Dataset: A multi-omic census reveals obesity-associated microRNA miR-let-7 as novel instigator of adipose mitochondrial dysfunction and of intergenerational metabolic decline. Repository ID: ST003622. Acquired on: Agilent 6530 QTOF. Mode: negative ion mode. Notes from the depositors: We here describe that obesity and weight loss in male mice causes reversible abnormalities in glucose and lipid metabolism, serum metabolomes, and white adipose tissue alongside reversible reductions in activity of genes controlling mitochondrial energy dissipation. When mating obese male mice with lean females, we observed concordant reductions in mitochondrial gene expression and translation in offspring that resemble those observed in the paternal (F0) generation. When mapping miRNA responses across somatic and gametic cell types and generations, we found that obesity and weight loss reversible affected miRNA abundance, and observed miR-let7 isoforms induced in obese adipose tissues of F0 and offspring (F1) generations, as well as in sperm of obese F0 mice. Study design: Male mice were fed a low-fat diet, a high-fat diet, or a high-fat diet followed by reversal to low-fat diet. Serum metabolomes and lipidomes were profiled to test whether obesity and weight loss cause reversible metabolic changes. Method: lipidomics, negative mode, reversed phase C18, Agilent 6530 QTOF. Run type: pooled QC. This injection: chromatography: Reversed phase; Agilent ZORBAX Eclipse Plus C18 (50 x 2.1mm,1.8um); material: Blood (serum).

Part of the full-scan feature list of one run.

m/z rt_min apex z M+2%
288.016 12.77 4.0e3 - -
447.035 13.05 3.5e3 - -
283.036 13.14 3.1e3 - -
288.019 13.22 4.7e3 - -
447.018 13.25 3.1e3 - -
469.204 13.40 3.2e3 - -
321.004 13.42 3.1e3 - -
447.017 13.50 3.1e3 - -
446.982 13.52 3.1e3 - -
390.005 13.70 3.2e3 - -
288.014 13.75 5.2e3 - -
201.040 14.03 1.1e4 - -
283.036 14.03 3.7e3 - -
288.013 14.17 5.1e3 - -
447.021 14.22 3.8e3 - -
288.017 14.23 5.2e3 - -
